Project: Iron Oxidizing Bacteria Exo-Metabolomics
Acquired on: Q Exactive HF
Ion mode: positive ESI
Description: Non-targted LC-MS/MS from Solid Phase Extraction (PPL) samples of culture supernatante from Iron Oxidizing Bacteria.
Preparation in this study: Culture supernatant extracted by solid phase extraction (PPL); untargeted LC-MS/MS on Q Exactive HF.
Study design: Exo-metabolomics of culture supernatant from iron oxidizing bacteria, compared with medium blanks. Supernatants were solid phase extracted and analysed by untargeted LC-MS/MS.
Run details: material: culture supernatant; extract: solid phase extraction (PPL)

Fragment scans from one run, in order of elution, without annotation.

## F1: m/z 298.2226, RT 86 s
57.0706 7
74.0970 100
75.9297 2
224.0745 4
264.0152 2
284.0305 3

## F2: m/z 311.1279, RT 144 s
84.9602 53
102.9706 6
198.0438 16
216.0544 100
217.7897 3
234.0648 27
239.0708 4

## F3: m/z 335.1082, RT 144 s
210.0242 10
212.0398 13
214.1442 4
222.0247 2
227.0267 2
240.0347 100
263.0510 2
303.1414 5
307.1134 3
335.1082 17

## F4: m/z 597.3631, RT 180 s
57.0705 5
74.0971 100
89.0602 4
133.0861 3
371.2284 12
444.3164 14

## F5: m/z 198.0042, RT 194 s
91.0547 60
106.0654 2
181.0014 35
181.1012 2
198.0041 100

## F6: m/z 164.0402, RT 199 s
135.0138 26
136.0216 100
150.0009 9
164.0403 34

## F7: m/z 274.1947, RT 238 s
57.0705 9
74.0970 100
128.0529 21
201.1055 37

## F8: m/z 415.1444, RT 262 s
57.0706 10
59.0499 10
75.0445 3
80.9458 3
116.9665 21
130.9819 66
132.0479 6
142.9820 11
144.9969 4
154.9816 4
156.9976 100
158.9773 4
166.9681 6
171.0130 8
175.0081 72
183.0134 4
187.0081 11
189.0239 10
200.9884 24
201.0235 48
213.0605 5
215.0031 4
215.0392 11
217.0555 5
227.0029 76
231.0708 43
243.0700 10
245.0135 58
257.0511 37
257.0854 4
283.0656 24
285.0084 60
299.1339 14
301.0764 15
341.0713 14
357.1386 17

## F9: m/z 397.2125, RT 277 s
74.0971 4
84.9602 19
241.0857 12
259.0965 100
277.1070 25
282.1126 3

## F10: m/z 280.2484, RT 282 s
57.0705 3
74.0970 40
136.9542 3
150.0378 2
156.9966 3
215.0399 3
222.8194 3
247.9836 20
262.1503 3
262.1803 22
263.0069 100
263.0392 3
263.2108 4

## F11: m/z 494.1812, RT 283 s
116.9636 11
132.9585 5
134.9740 8
148.9897 3
161.0260 8
179.0003 10
189.0209 4
191.0366 5
193.0159 14
203.0366 6
205.0522 22
217.0521 5
218.9952 8
229.0517 2
231.0679 5
235.0628 16
249.0783 6
274.0606 2
275.0576 100
316.0847 3

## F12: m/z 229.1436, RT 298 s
57.0706 28
67.0549 22
69.0705 21
71.0862 9
72.0453 8
81.0341 24
81.0706 24
85.1017 56
86.0970 11
91.0544 8
95.0495 15
95.0860 44
99.0445 11
99.0807 10
105.0703 16
109.1014 15
112.0763 9
113.0964 47
119.0858 8
123.1172 14
127.0387 10
128.0530 48
133.1013 41
141.1274 17
144.0477 40
147.1174 8
151.1121 49
165.1274 72
169.1220 14
183.1572 17
193.1224 9
211.1115 9
211.1326 52
211.1523 26
221.2064 13
229.1414 100

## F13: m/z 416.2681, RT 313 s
57.0706 10
74.0970 100

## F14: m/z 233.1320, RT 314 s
72.0450 100
160.0791 50
188.0740 47

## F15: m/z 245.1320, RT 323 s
72.0450 68
86.0970 4
132.0479 36
160.0427 100
170.9926 2
172.0790 4

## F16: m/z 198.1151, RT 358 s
57.0705 1
69.0705 1
72.0450 10
83.0859 1
86.0971 1
114.0915 1
139.9750 1
142.1592 1
165.9780 2
166.0651 2
170.1539 4
181.0012 3
182.0833 1
183.0917 20
198.1150 100

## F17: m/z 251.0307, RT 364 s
57.0706 10
67.0547 2
69.0705 3
71.0862 13
72.0448 2
77.0062 21
81.0704 3
85.0650 3
95.0498 3
95.0858 3
107.0855 3
109.1011 2
116.0167 24
121.1011 2
123.0800 2
136.0216 39
144.0478 34
144.0801 3
150.0373 34
153.0696 3
166.0579 4
166.9866 4
167.9937 8
174.0373 9
189.0480 18
191.0164 5
194.0093 4
206.0081 3
206.0431 5
217.0431 49
218.0509 45
219.2249 2
233.1529 2
234.0042 5
236.1311 4
251.0298 100

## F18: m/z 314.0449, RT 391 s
71.0610 13
72.0450 2
76.0221 10
77.0061 10
86.0605 2
115.0869 2
118.0323 23
130.0323 2
147.0586 100

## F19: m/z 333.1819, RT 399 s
57.0706 5
69.0703 2
72.0449 4
74.0970 56
138.0376 3
165.9780 7
166.9858 100
196.1305 3
287.9776 7
315.1945 3

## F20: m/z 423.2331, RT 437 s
116.9664 2
139.9823 3
157.9927 6
172.0085 4
200.0396 48
210.0241 2
210.0603 2
214.0554 10
222.0831 3
228.0345 3
228.0707 4
256.1023 4
266.0881 2
284.0972 100
307.1132 4
395.2374 2
423.2335 13

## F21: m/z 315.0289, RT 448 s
92.9832 10
123.0138 2
136.0216 5
149.0295 14
150.0009 9
150.0232 2
151.0324 5
162.0243 9
162.0375 28
163.0325 6
165.0038 10
167.9937 7
175.0325 29
177.0481 4
189.0481 100
190.0197 13
190.0558 14
191.0636 9
195.0046 9
208.0302 3
221.0201 60
235.0532 5
267.0256 76
269.0235 8
315.0289 34

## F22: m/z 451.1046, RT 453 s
74.0970 3
169.9698 13
187.0056 10
241.9935 9
256.9939 2
257.0167 100
275.0273 61
298.0430 7

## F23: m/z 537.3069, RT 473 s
74.0969 6
95.0470 6
111.0420 15
123.0783 5
139.0731 14
155.0672 3
167.1042 8
168.1121 3
183.0991 11
200.1000 2
211.1308 6
217.7632 10
227.1253 6
249.7458 2
255.1566 27
260.1063 3
261.1133 7
287.1328 2
299.1445 3
299.1826 37
300.0624 4
303.3465 3
304.1318 26
305.1393 60
331.1545 3
348.1584 16
349.1651 37
509.1801 2
537.3068 100

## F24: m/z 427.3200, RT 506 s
57.0706 4
74.0970 27
88.0761 4
106.0865 5
186.0432 3
256.2635 10
274.2738 100
336.2182 3
354.2307 75

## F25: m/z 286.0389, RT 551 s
57.0707 8
58.0660 3
58.9956 17
67.0549 9
69.0706 3
71.0862 3
83.0863 4
95.0863 3
101.0423 100
117.9599 6
135.9701 3
167.9937 98
168.9817 2
193.1223 9
199.9658 23
218.9840 3
219.0086 2
268.2641 2

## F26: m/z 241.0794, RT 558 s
106.0654 3
134.0601 10
225.0480 5
226.0558 11
241.0792 100

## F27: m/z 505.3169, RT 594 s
57.0705 2
67.0159 3
74.0970 9
95.0471 3
111.0419 17
123.0781 3
124.0860 4
139.0729 13
154.0966 2
155.0679 7
167.1044 13
183.0992 20
185.0782 2
199.0938 3
211.1298 2
227.1252 4
243.1197 2
244.1282 2
255.1562 11
271.1509 4
299.1828 89
331.1552 4
348.1574 29
349.1652 68
505.3153 100

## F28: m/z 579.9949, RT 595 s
53.0393 4
74.0970 2
95.0496 11
105.0450 4
125.0057 3
141.0005 12
166.9858 16
167.9936 25
175.0085 7
211.0322 3
239.0278 3
240.0349 6
243.0047 5
244.0125 4
245.0203 3
256.0124 21
270.9994 60
272.0071 100
273.0157 21
288.0044 5
288.9931 3
413.0081 60
579.9936 2

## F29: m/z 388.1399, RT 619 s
57.0705 3
74.0970 4
136.0215 38
161.0960 9
167.9936 15
182.9810 3
191.1429 47
197.9501 17
206.1665 24
225.9811 7
237.0943 9
237.1306 10
238.1017 2
253.1255 100
314.0298 3
332.0412 4
340.1727 10

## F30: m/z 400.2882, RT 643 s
57.0705 15
74.0970 100

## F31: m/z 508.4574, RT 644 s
57.0706 12
74.0970 100
171.1380 12

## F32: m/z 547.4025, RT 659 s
57.0706 10
74.0971 100
89.0600 5
156.1017 5
250.0631 4
306.1247 8
362.1874 13
418.2489 7
474.3124 2

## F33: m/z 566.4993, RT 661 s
57.0707 10
74.0971 100
89.0603 3
216.8848 14
303.3199 3

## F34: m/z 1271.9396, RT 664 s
147.1854 6
222.0673 4
301.1559 4
303.3417 8
400.2887 100
414.2676 10
446.2248 4
473.3754 15
474.4897 4
668.0031 4

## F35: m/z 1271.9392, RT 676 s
147.1854 10
216.8708 7
216.8961 16
303.3451 5
400.2301 6
400.2880 100
473.3764 13
531.3433 3
640.1262 3
748.4814 3
864.0425 3

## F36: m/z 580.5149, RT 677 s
57.0706 11
74.0970 100
217.2124 13
277.8117 2
303.3347 4
384.1443 4
385.1467 6

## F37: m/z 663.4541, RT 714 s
55.0286 4
57.0707 25
74.0973 9
147.1158 2
186.2217 2
193.0598 2
213.1610 2
216.8032 19
251.0464 2
287.9496 2
303.3214 5
307.1074 2
310.9151 2
327.0784 39
383.1411 42
439.2031 57
439.2717 3
495.1979 2
495.2658 100
516.3115 2
551.3284 44
551.4177 4
607.3965 12
641.2598 3

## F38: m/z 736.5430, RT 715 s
57.0706 13
74.0970 100
383.1395 4
439.2032 6
495.2657 10
551.3286 6
607.3904 4

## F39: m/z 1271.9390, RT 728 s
147.1853 10
156.8561 3
227.1043 4
303.3158 5
303.3506 3
400.2876 100
473.3770 12

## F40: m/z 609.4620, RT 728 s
57.0707 11
74.0971 100
83.1156 6
90.9407 6
216.8891 49
275.1603 8
303.3372 10
541.2656 7
579.7943 7
